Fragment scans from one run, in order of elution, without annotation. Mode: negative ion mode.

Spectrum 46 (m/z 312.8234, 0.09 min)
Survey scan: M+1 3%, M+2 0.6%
272.0546 / 4.79; 271.0521 / 63.09; 229.0407 / 11.04; 227.0616 / 14.55; 199.0307 / 14.76; 173.9982 / 4.70; 126.9046 / 100.00

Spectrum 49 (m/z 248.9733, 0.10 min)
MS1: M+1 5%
248.9732 / 100.00; 233.9369 / 4.96; 204.8557 / 3.45; 198.9093 / 2.08; 196.9161 / 6.56; 192.9615 / 3.66; 176.9059 / 3.16; 168.9775 / 5.02; 156.0239 / 3.57; 152.0453 / 3.07; 146.9842 / 2.51; 125.8993 / 2.95; 120.9444 / 2.97; 119.9808 / 3.57

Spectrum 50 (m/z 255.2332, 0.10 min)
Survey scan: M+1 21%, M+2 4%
255.2328 / 100.00; 217.9289 / 4.93; 203.9450 / 3.22; 196.9699 / 2.98; 196.9263 / 3.59; 186.9702 / 4.03; 184.9518 / 3.26; 182.9923 / 2.65; 181.0235 / 9.58; 148.9022 / 5.30; 136.9757 / 3.22; 136.9495 / 7.67; 112.0396 / 6.03; 104.9353 / 2.69

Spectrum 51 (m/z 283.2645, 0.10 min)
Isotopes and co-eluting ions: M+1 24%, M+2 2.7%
283.2653 / 100.00; 253.0348 / 3.59; 244.9644 / 4.38; 230.8971 / 2.46; 228.0291 / 4.23; 227.0714 / 5.23; 225.0455 / 2.97; 222.9220 / 4.43; 211.0148 / 3.74; 199.0281 / 3.89; 191.1469 / 2.92; 147.0798 / 3.87; 126.9050 / 36.40; 124.0406 / 5.30

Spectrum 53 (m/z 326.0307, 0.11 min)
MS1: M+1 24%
281.0550 / 5.24; 268.8998 / 4.79; 251.0279 / 4.52; 248.8121 / 4.94; 239.0546 / 13.23; 238.0509 / 100.00; 224.9055 / 4.43; 210.0508 / 4.82; 192.0437 / 5.75; 186.0335 / 5.75; 182.9949 / 5.57; 166.0061 / 4.46; 143.0351 / 5.03; 134.0490 / 13.15

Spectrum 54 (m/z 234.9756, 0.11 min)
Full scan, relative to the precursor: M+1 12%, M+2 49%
216.8544 / 26.66; 181.0512 / 32.89; 179.0545 / 34.79; 163.0050 / 50.83; 147.0300 / 21.74; 146.0226 / 100.00; 140.9282 / 38.75; 138.9714 / 40.82; 131.9735 / 37.06; 118.0300 / 24.95; 113.0263 / 35.35; 96.1198 / 28.34; 91.0312 / 29.69; 91.0174 / 28.54

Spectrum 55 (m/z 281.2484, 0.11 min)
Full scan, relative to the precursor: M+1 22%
281.2488 / 100.00; 253.2157 / 10.10; 238.0490 / 51.42; 225.0555 / 11.21; 218.0556 / 16.46; 197.7803 / 5.80; 168.0418 / 12.95; 167.7985 / 6.20; 163.0614 / 16.70; 135.9613 / 5.72; 126.9036 / 64.84; 115.9967 / 5.40; 115.9411 / 12.72; 103.9552 / 8.98

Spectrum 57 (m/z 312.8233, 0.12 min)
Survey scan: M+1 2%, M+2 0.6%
272.0541 / 5.44; 271.0520 / 65.33; 229.0403 / 9.07; 227.0621 / 16.05; 199.0300 / 15.30; 185.0508 / 4.03; 173.9978 / 6.31; 172.0201 / 4.85; 126.9047 / 100.00

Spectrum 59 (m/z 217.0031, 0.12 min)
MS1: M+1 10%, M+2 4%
187.0120 / 36.55; 178.0146 / 39.18; 175.9062 / 45.68; 161.0016 / 100.00; 156.9870 / 60.60; 153.9378 / 33.89; 145.0163 / 51.22; 138.9518 / 40.87; 131.0279 / 24.52; 118.9922 / 34.13; 118.9272 / 38.70; 116.9276 / 67.77; 100.9836 / 33.18; 79.0188 / 27.88

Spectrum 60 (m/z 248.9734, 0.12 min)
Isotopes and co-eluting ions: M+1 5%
248.9735 / 100.00; 214.9280 / 10.94; 204.8571 / 3.32; 196.9141 / 6.59; 187.0175 / 3.63; 180.9929 / 3.74; 162.0201 / 8.62; 160.8913 / 3.70; 134.0226 / 4.88; 130.9435 / 12.46; 123.0845 / 5.24; 120.0466 / 5.64; 108.0232 / 3.29; 104.0294 / 3.70

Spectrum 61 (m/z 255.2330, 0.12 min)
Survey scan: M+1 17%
255.2343 / 100.00; 225.9982 / 8.45; 191.9023 / 5.36; 185.1079 / 12.99; 184.0640 / 9.39; 176.0511 / 12.87; 164.0351 / 10.34; 154.9594 / 18.79; 150.1609 / 5.93; 134.9678 / 8.76; 117.0440 / 10.91; 96.9721 / 7.50; 96.0454 / 9.27; 77.0058 / 5.61

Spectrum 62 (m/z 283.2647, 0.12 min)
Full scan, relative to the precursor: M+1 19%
283.2648 / 100.00; 243.0777 / 3.58; 238.0519 / 4.48; 222.0040 / 5.99; 212.0381 / 3.05; 191.9642 / 3.14; 185.0742 / 3.11; 178.9926 / 6.95; 166.0472 / 4.88; 152.0322 / 4.62; 134.8653 / 4.10; 126.9040 / 60.01; 115.0400 / 5.15; 108.0447 / 4.53

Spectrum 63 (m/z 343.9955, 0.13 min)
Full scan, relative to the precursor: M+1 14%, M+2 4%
343.9965 / 28.56; 301.0051 / 62.70; 300.0086 / 83.54; 284.2667 / 38.18; 283.2657 / 83.69; 257.0164 / 37.18; 256.0142 / 56.40; 255.0513 / 46.51; 227.9844 / 54.25; 226.9755 / 64.89; 212.0257 / 100.00; 185.9506 / 99.41; 141.9587 / 49.41; 107.0347 / 34.69

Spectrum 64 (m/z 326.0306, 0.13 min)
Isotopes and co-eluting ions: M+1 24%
239.0553 / 27.17; 238.0507 / 100.00; 225.0461 / 5.58; 223.0775 / 4.26; 212.0682 / 6.65; 209.0463 / 6.60

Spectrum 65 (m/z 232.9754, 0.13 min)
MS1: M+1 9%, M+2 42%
216.9121 / 10.57; 205.1267 / 13.95; 189.0567 / 24.08; 189.0063 / 11.70; 169.1762 / 10.14; 147.0471 / 10.83; 147.0289 / 36.57; 147.0104 / 19.76; 146.0247 / 100.00; 145.0654 / 13.43; 129.9699 / 9.27; 90.0121 / 14.38; 89.9774 / 25.66; 75.0238 / 21.06

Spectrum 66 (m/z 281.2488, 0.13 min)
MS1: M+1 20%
281.2487 / 91.94; 267.9900 / 14.93; 254.2571 / 10.51; 239.0559 / 11.40; 238.0520 / 25.27; 238.0145 / 10.07; 226.0538 / 11.31; 202.0115 / 14.40; 200.1819 / 7.95; 166.0147 / 20.06; 135.0304 / 14.40; 126.9039 / 100.00; 99.9227 / 12.90; 91.0165 / 12.01

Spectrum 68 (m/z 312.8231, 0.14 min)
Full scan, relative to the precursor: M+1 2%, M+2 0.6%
272.0548 / 7.33; 271.0515 / 70.65; 229.0404 / 7.97; 227.0613 / 20.09; 199.0302 / 15.99; 172.0186 / 5.06; 126.9046 / 100.00

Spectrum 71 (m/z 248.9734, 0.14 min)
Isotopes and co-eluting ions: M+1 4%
248.9741 / 100.00; 216.9277 / 3.88; 214.9323 / 4.14; 192.0398 / 3.10; 191.0266 / 4.17; 178.9723 / 5.29; 178.0206 / 4.61; 174.8967 / 5.37; 162.0932 / 4.59; 162.0170 / 4.87; 152.0500 / 2.87; 125.8955 / 3.94; 117.9594 / 3.62; 100.0612 / 3.28

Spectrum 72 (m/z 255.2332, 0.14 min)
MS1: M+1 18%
255.2328 / 100.00; 211.2099 / 6.19; 197.7790 / 6.25; 194.9371 / 10.47; 194.8948 / 9.28; 165.9785 / 6.60; 160.9577 / 6.67; 151.0823 / 7.32; 150.9373 / 9.04; 136.9483 / 6.54; 132.9812 / 8.69; 120.0082 / 8.03; 83.9802 / 5.77; 83.0499 / 8.21

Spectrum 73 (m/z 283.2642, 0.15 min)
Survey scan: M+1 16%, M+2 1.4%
283.2634 / 100.00; 238.0515 / 18.03; 226.0631 / 6.35; 206.9522 / 3.88; 163.9934 / 5.75; 150.0279 / 3.99; 145.1528 / 5.56; 136.0069 / 5.34; 134.9753 / 2.95; 126.9046 / 69.58; 114.8791 / 3.21; 95.0484 / 6.16; 88.9922 / 2.95

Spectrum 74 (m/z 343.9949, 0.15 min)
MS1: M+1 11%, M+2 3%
343.9945 / 21.78; 283.2643 / 38.65; 271.9727 / 21.67; 256.0150 / 55.52; 228.9907 / 22.01; 227.9820 / 75.15; 226.9733 / 20.52; 212.0271 / 100.00; 200.9734 / 72.31; 196.0513 / 27.71; 185.9473 / 28.27; 184.9424 / 28.05; 172.9800 / 33.52; 126.9016 / 19.96

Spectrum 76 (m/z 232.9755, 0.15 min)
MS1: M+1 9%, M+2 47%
205.8301 / 8.86; 198.9222 / 10.02; 192.0287 / 10.02; 188.9900 / 23.07; 188.0903 / 7.57; 160.1035 / 12.94; 160.0501 / 15.50; 147.0280 / 16.55; 146.0232 / 100.00; 131.9717 / 19.70; 123.0231 / 19.46; 86.9391 / 19.93; 83.9005 / 7.81; 75.0247 / 24.01

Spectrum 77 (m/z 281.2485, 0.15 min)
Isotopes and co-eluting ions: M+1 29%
281.2480 / 100.00; 265.2515 / 13.38; 240.7998 / 7.75; 239.0585 / 15.65; 238.0532 / 15.65; 238.0222 / 8.51; 224.9433 / 7.90; 206.9754 / 7.90; 193.1641 / 10.86; 175.9980 / 10.57; 163.0030 / 8.89; 162.0607 / 12.99; 127.0907 / 8.06; 126.9058 / 81.79

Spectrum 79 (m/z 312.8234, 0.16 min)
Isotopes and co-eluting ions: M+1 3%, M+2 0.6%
272.0547 / 8.56; 271.0514 / 80.57; 229.0423 / 13.61; 227.0614 / 21.67; 211.0298 / 5.10; 199.0311 / 16.97; 185.0503 / 5.45; 173.9983 / 6.50; 172.0194 / 8.35; 126.9046 / 100.00

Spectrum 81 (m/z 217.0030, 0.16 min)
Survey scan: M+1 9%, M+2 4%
177.9040 / 19.30; 176.1062 / 22.63; 174.9963 / 70.07; 161.0513 / 30.62; 161.0040 / 100.00; 156.9833 / 53.22; 138.9448 / 16.47; 137.0294 / 27.12; 131.0352 / 18.14; 130.0169 / 31.10; 118.9924 / 36.45; 116.9261 / 26.29; 96.9919 / 28.96; 85.9297 / 44.92

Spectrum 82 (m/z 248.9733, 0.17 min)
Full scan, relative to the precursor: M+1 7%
248.9732 / 100.00; 218.9205 / 3.74; 196.9152 / 6.53; 183.1743 / 3.01; 167.9790 / 3.80; 162.0503 / 4.62; 161.0254 / 7.23; 145.9619 / 3.37; 135.9995 / 5.65; 133.0302 / 4.86; 129.9374 / 3.95; 126.9033 / 12.82; 118.0282 / 5.59; 104.0510 / 4.80

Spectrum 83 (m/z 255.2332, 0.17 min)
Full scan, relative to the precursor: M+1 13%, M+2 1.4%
255.2329 / 100.00; 216.0612 / 6.78; 213.0670 / 5.49; 192.9625 / 4.83; 186.0950 / 7.28; 184.0223 / 7.49; 154.9579 / 7.57; 148.0504 / 5.83; 140.0550 / 5.20; 136.9649 / 7.90; 122.0594 / 7.20; 116.0139 / 4.87; 109.9349 / 5.08; 78.9589 / 5.74

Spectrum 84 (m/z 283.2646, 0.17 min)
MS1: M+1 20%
283.2642 / 100.00; 255.2110 / 5.79; 243.0655 / 5.49; 223.1711 / 6.27; 208.1074 / 13.27; 163.0045 / 5.93; 158.9996 / 7.10; 154.9567 / 8.17; 143.9450 / 7.24; 138.0641 / 7.97; 132.0430 / 6.56; 126.9041 / 64.45; 101.0718 / 9.72; 78.9595 / 10.21

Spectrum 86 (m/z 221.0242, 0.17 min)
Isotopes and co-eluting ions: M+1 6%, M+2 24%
195.0449 / 22.92; 181.0298 / 48.95; 180.0682 / 27.73; 178.0884 / 35.84; 170.0237 / 36.60; 168.0647 / 25.83; 164.9807 / 23.51; 163.0145 / 71.68; 161.0026 / 100.00; 148.0521 / 23.89; 118.9919 / 34.86; 118.0399 / 35.25; 94.0283 / 30.25; 93.0350 / 90.58

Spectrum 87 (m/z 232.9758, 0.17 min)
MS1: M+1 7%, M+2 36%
218.9839 / 7.39; 218.8691 / 16.65; 192.0010 / 11.39; 191.0466 / 14.22; 181.9422 / 39.36; 175.0185 / 18.85; 147.0111 / 15.23; 146.9721 / 12.57; 146.0238 / 100.00; 132.9760 / 9.19; 132.8691 / 10.76; 119.0525 / 15.39; 93.0361 / 16.58; 89.0027 / 11.31

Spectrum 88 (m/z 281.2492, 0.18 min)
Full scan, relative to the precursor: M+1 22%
281.2494 / 55.52; 265.2523 / 10.46; 253.8125 / 9.75; 240.9808 / 8.57; 238.0520 / 24.79; 164.9822 / 10.60; 163.0016 / 11.84; 161.0577 / 8.11; 161.0250 / 9.42; 150.0434 / 8.17; 149.0229 / 7.59; 127.0888 / 9.03; 126.9041 / 100.00; 125.0594 / 12.36

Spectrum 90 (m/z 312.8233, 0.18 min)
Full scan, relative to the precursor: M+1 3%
272.0551 / 6.10; 271.0515 / 75.83; 257.0360 / 4.40; 229.0399 / 5.92; 227.0609 / 21.94; 199.0301 / 17.63; 173.9992 / 7.96; 172.0186 / 5.21; 126.9046 / 100.00

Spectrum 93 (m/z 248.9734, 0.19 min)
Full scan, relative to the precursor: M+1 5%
248.9736 / 100.00; 208.9889 / 3.66; 205.0273 / 3.16; 204.8582 / 3.40; 196.9198 / 10.44; 175.0298 / 3.36; 169.0402 / 2.37; 160.9733 / 3.78; 153.0531 / 2.35; 152.9957 / 3.78; 127.9377 / 2.73; 126.9026 / 3.52; 121.9137 / 3.00; 118.0652 / 2.88

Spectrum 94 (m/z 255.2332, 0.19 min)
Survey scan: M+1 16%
255.2334 / 100.00; 212.0414 / 10.05; 207.9890 / 11.87; 197.9762 / 12.87; 186.1530 / 6.01; 182.0423 / 15.83; 176.9031 / 8.67; 155.1643 / 6.32; 154.9586 / 12.48; 115.1472 / 5.94; 111.0094 / 7.76; 101.0252 / 14.00; 79.9573 / 5.78; 78.9580 / 19.10

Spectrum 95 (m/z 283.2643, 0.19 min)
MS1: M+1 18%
283.2639 / 100.00; 267.8829 / 4.06; 253.8068 / 4.83; 238.0528 / 5.35; 202.9377 / 8.57; 200.0565 / 4.35; 185.0542 / 3.12; 171.0222 / 8.12; 160.9111 / 3.35; 126.9044 / 65.58; 123.0291 / 4.74; 121.0643 / 7.80; 108.0463 / 7.60; 107.9683 / 8.70

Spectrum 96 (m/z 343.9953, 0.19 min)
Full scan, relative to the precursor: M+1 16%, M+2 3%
300.0052 / 62.50; 283.2664 / 32.30; 256.0151 / 83.59; 227.9839 / 63.38; 226.9757 / 100.00; 212.0232 / 34.08; 200.9723 / 53.03; 185.9485 / 25.81; 184.0782 / 23.83; 183.9947 / 74.22; 169.9910 / 19.96; 168.9712 / 34.64; 156.9790 / 19.58; 96.9708 / 24.49

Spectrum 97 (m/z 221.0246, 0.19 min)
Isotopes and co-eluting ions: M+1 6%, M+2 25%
193.0144 / 18.31; 164.9844 / 15.77; 163.9897 / 14.71; 150.0308 / 14.71; 146.9850 / 33.64; 141.9959 / 15.14; 138.1502 / 26.56; 130.9410 / 23.80; 118.9932 / 38.72; 117.0117 / 15.98; 93.0339 / 100.00; 92.0158 / 19.36; 83.0144 / 16.41; 80.9669 / 17.57

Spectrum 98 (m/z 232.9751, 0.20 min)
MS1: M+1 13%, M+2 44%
215.0358 / 6.20; 207.1339 / 11.00; 162.0574 / 12.45; 160.0188 / 9.80; 148.1147 / 7.21; 147.0084 / 10.68; 146.0249 / 100.00; 144.0438 / 6.01; 132.0371 / 7.52; 131.9733 / 23.77; 116.9280 / 9.17; 112.0013 / 10.62; 99.0499 / 6.95; 87.9833 / 24.02

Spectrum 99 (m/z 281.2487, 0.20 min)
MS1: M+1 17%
281.2483 / 72.61; 234.9218 / 7.03; 234.0731 / 8.06; 189.1271 / 9.14; 177.0876 / 5.08; 173.9116 / 4.22; 154.9628 / 5.30; 151.0373 / 6.89; 150.0644 / 6.03; 139.0777 / 6.81; 138.0220 / 9.56; 126.9043 / 100.00; 121.0315 / 7.45; 112.9331 / 6.42

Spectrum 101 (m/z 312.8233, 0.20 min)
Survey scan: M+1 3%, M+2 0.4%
272.0554 / 5.92; 271.0516 / 55.18; 229.0408 / 7.68; 227.0619 / 16.38; 199.0305 / 12.46; 173.9986 / 6.27; 172.0206 / 5.83; 126.9047 / 100.00

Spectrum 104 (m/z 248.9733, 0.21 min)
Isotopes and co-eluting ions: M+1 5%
248.9733 / 100.00; 216.9240 / 4.34; 210.9715 / 3.55; 207.9920 / 2.97; 187.0112 / 3.03; 165.0224 / 4.47; 162.0233 / 4.73; 136.0171 / 3.27; 129.0196 / 3.05; 120.0444 / 4.62; 116.9355 / 3.74; 105.0372 / 3.46; 97.0399 / 3.57; 80.9634 / 3.01

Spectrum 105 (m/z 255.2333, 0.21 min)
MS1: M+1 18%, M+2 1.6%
255.2334 / 100.00; 252.9943 / 16.28; 252.9500 / 6.48; 246.2721 / 7.70; 212.9921 / 12.56; 202.9693 / 11.35; 186.0576 / 14.99; 161.1307 / 9.89; 142.0944 / 12.24; 136.0383 / 13.45; 130.0291 / 17.66; 111.0073 / 13.05; 107.0241 / 13.21; 78.9593 / 12.81

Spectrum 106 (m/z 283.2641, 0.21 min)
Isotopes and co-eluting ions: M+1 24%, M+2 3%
283.2642 / 100.00; 252.8293 / 6.02; 238.0571 / 5.79; 227.2029 / 5.04; 197.1011 / 6.46; 169.1569 / 5.71; 155.0705 / 4.85; 148.0508 / 5.71; 146.0440 / 9.02; 135.0116 / 8.31; 126.9039 / 69.09; 124.0416 / 10.41; 114.9381 / 9.17; 97.0272 / 9.59

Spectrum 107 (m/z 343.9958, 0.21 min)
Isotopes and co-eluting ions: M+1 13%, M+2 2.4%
343.9959 / 41.55; 283.2654 / 75.54; 257.0123 / 32.08; 256.0151 / 100.00; 227.9847 / 45.56; 226.9775 / 65.82; 213.0275 / 31.08; 212.0247 / 93.51; 200.9705 / 35.67; 184.9414 / 34.67; 184.0444 / 22.58; 172.9770 / 27.47; 169.0391 / 25.46; 168.9803 / 40.97

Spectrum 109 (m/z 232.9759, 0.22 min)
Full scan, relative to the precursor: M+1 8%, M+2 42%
223.2250 / 10.71; 200.0659 / 8.71; 199.8520 / 14.61; 198.9227 / 14.88; 196.9311 / 15.15; 179.9973 / 7.35; 178.8991 / 9.98; 177.9611 / 11.07; 174.0347 / 17.24; 163.9842 / 13.43; 146.0242 / 100.00; 135.0321 / 10.07; 132.9253 / 12.98; 89.9977 / 7.17

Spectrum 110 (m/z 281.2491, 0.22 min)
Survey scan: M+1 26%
281.2482 / 100.00; 265.2561 / 12.84; 254.0154 / 8.18; 239.0521 / 9.31; 234.0777 / 7.24; 225.9287 / 11.01; 195.0284 / 9.06; 169.1256 / 11.14; 142.9914 / 10.38; 139.9440 / 6.86; 126.9054 / 77.10; 124.0395 / 10.57; 112.0020 / 11.39; 93.0333 / 6.48

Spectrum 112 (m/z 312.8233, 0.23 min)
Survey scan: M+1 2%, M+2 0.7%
272.0553 / 8.33; 271.0515 / 60.35; 229.0416 / 14.14; 227.0611 / 18.93; 199.0299 / 13.70; 185.0510 / 4.02; 173.9994 / 9.08; 172.0192 / 6.29; 126.9047 / 100.00

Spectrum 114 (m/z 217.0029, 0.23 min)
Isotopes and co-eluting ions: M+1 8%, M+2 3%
174.9895 / 38.55; 172.0282 / 21.61; 161.9687 / 26.49; 161.0027 / 100.00; 160.9056 / 23.73; 148.0209 / 22.67; 138.9470 / 27.12; 137.0067 / 26.27; 136.0532 / 41.31; 130.0161 / 64.60; 118.9932 / 53.37; 101.9286 / 45.97; 79.9557 / 25.42; 78.9593 / 36.45

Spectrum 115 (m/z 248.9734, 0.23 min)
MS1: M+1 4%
248.9732 / 100.00; 216.9271 / 6.64; 214.9234 / 4.77; 206.8540 / 3.37; 205.0144 / 3.27; 162.9893 / 4.43; 162.0339 / 5.86; 162.0201 / 4.71; 154.9924 / 3.46; 130.9386 / 3.02; 129.9377 / 3.05; 126.9049 / 5.21; 95.0111 / 4.52; 91.0190 / 3.90

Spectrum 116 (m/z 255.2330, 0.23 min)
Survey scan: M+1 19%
255.2332 / 100.00; 241.0468 / 5.84; 238.8512 / 4.90; 229.7412 / 5.70; 225.0128 / 6.56; 164.0480 / 6.82; 154.9589 / 16.08; 152.9195 / 8.71; 134.0215 / 5.70; 129.0379 / 7.64; 126.9410 / 7.28; 126.9059 / 5.12; 126.0225 / 8.48; 84.0741 / 4.58

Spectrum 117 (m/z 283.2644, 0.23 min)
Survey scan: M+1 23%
283.2645 / 99.85; 240.0450 / 17.77; 221.1577 / 8.25; 215.0251 / 11.30; 184.9380 / 10.02; 163.9974 / 15.58; 155.1183 / 5.68; 155.0681 / 17.77; 140.0523 / 12.71; 134.0608 / 8.92; 126.9054 / 100.00; 120.0087 / 5.74; 112.0419 / 14.42; 91.0202 / 10.69

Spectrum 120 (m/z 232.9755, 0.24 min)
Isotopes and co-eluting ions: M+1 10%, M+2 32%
219.0058 / 11.81; 210.1187 / 9.96; 189.0583 / 19.56; 188.9909 / 28.54; 177.9205 / 11.44; 177.0459 / 24.11; 175.9626 / 20.30; 164.9431 / 12.92; 147.0079 / 24.84; 146.0231 / 100.00; 131.9740 / 21.52; 130.0211 / 24.84; 121.0287 / 19.68; 98.0107 / 18.08

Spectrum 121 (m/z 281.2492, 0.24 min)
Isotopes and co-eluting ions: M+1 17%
281.2490 / 60.25; 248.9916 / 10.63; 216.9172 / 7.33; 212.1047 / 10.17; 210.0515 / 7.26; 206.8992 / 10.96; 179.1035 / 7.00; 139.0174 / 8.65; 137.0378 / 11.10; 137.0043 / 9.18; 126.9057 / 100.00; 117.9313 / 11.30; 109.0112 / 15.12; 94.0258 / 10.63

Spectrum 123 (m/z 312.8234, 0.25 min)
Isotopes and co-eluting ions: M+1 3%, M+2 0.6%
272.0556 / 9.46; 271.0516 / 94.29; 229.0417 / 11.63; 227.0624 / 21.68; 199.0300 / 20.96; 185.0515 / 5.55; 184.0205 / 5.89; 173.9983 / 6.79; 172.0199 / 8.70; 126.9045 / 100.00

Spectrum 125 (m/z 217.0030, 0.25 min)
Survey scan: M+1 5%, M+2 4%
201.8628 / 10.05; 173.0094 / 23.89; 161.0037 / 49.22; 156.9809 / 100.00; 148.0372 / 15.41; 118.9919 / 18.75; 116.9848 / 11.27; 116.9267 / 19.64; 115.0392 / 14.06; 105.0328 / 13.73; 99.9254 / 16.08; 93.0345 / 15.73; 86.9742 / 21.77; 78.9784 / 13.61

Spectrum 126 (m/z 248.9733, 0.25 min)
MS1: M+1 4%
248.9731 / 100.00; 214.9276 / 5.20; 205.0904 / 5.20; 196.9148 / 6.96; 162.0208 / 7.79; 149.0279 / 3.95; 148.0395 / 3.86; 136.0389 / 2.97; 135.0423 / 4.03; 126.9052 / 6.51; 118.9479 / 3.12; 118.0297 / 3.50; 111.0072 / 3.88; 78.9606 / 7.07

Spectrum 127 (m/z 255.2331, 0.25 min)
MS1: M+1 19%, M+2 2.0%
255.2330 / 100.00; 232.1761 / 6.30; 226.1367 / 4.54; 214.8740 / 5.36; 189.1478 / 5.74; 177.1729 / 5.42; 171.0123 / 5.93; 160.0304 / 5.61; 157.0533 / 7.76; 137.0411 / 4.41; 129.9406 / 4.79; 116.0261 / 4.60; 100.0405 / 4.03; 79.9584 / 5.67

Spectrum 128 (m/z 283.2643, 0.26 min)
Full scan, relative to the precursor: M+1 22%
283.2640 / 100.00; 254.9397 / 6.79; 243.0275 / 5.83; 220.9668 / 12.50; 218.0866 / 3.52; 210.9128 / 5.79; 183.0281 / 5.83; 170.0452 / 3.97; 126.9051 / 74.27; 125.9287 / 5.31; 116.0227 / 3.23; 100.9323 / 9.31; 75.9561 / 3.41

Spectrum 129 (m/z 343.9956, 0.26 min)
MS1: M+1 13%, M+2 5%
300.0058 / 69.34; 283.2627 / 34.38; 257.0097 / 33.67; 256.0161 / 100.00; 254.0104 / 35.79; 227.9816 / 92.72; 213.0294 / 25.61; 212.0253 / 48.49; 200.9735 / 26.22; 196.0537 / 34.57; 185.9484 / 42.14; 184.9426 / 80.76; 181.9761 / 21.26; 175.0523 / 22.89

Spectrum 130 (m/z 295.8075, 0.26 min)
254.0478 / 100.00; 253.9897 / 43.16; 217.0027 / 22.80; 216.9142 / 22.16; 210.1202 / 32.08; 174.9930 / 24.27; 162.9136 / 30.13; 161.0129 / 49.83; 151.0167 / 36.47; 147.0556 / 27.69; 126.9237 / 23.29; 126.9058 / 88.62; 118.0309 / 28.83; 93.0361 / 24.91
